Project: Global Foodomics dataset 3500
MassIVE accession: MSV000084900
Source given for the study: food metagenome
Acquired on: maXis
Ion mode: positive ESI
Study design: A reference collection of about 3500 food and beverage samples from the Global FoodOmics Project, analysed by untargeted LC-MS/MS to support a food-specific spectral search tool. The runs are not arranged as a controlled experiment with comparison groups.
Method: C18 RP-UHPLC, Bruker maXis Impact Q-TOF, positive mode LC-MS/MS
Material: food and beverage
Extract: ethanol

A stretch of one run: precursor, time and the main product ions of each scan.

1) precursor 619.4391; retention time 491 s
strong (>30%): 477.9881 540.0057 558.0151
medium (5-30%): 331.9566 393.9709 413.9779 415.9709 455.9874 475.9908 619.4395

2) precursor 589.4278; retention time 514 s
strong (>30%): 587.5514 589.4288

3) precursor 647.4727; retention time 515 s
strong (>30%): 647.4717

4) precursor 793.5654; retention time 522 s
strong (>30%): 793.5644

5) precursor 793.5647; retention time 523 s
strong (>30%): 793.5640

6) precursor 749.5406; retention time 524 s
strong (>30%): 749.5386

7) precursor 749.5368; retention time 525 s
strong (>30%): 749.5378

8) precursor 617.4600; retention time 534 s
strong (>30%): 617.4601
medium (5-30%): 477.9887 540.0076 558.0161
weak (<5%): 331.9526 393.9737 413.9791 415.9735 455.9880 475.9922

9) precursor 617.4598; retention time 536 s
strong (>30%): 617.4598
medium (5-30%): 477.9914 540.0063 558.0151
weak (<5%): 274.9331 393.9687 413.9753 415.9760 455.9849 475.9944

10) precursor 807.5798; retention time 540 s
strong (>30%): 807.5815
weak (<5%): 184.0744

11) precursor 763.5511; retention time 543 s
strong (>30%): 763.5544

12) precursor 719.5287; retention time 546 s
strong (>30%): 719.5288
weak (<5%): 719.4091

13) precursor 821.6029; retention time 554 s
strong (>30%): 821.5950
weak (<5%): 821.6839

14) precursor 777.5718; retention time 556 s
strong (>30%): 777.5711
weak (<5%): 455.2081

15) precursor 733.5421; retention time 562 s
strong (>30%): 733.5444
weak (<5%): 733.6359

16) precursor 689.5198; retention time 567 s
strong (>30%): 689.5177
weak (<5%): 689.4353

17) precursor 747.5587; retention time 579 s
strong (>30%): 747.5612
weak (<5%): 284.8170 603.5307

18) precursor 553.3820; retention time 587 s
strong (>30%): 553.3822
weak (<5%): 284.8096 550.6224 551.6318

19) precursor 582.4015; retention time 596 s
strong (>30%): 582.4013
weak (<5%): 80.9481

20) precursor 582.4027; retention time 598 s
strong (>30%): 582.4032
weak (<5%): 184.8911

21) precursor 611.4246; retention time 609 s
strong (>30%): 611.4232
weak (<5%): 173.1524 184.8858 284.8146

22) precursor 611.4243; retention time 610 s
strong (>30%): 611.4250
weak (<5%): 284.8169

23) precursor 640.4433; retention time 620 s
strong (>30%): 640.4449
medium (5-30%): 284.8154

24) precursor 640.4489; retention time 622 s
strong (>30%): 640.4465
weak (<5%): 80.9470 284.8126

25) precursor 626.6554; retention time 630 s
strong (>30%): 623.0307 624.0308
medium (5-30%): 190.9009 393.9695 456.9784 478.9974 541.0073 542.0083 558.9995 625.0336

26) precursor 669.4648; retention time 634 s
strong (>30%): 669.4651
medium (5-30%): 284.8134
weak (<5%): 162.9099 342.7686

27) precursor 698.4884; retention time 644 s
strong (>30%): 698.4846
medium (5-30%): 190.9020
weak (<5%): 191.8988

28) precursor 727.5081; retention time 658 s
strong (>30%): 727.5067
weak (<5%): 80.9504

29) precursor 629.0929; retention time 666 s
strong (>30%): 629.0931
weak (<5%): 626.4136

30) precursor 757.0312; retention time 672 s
strong (>30%): 757.0291
weak (<5%): 158.9651
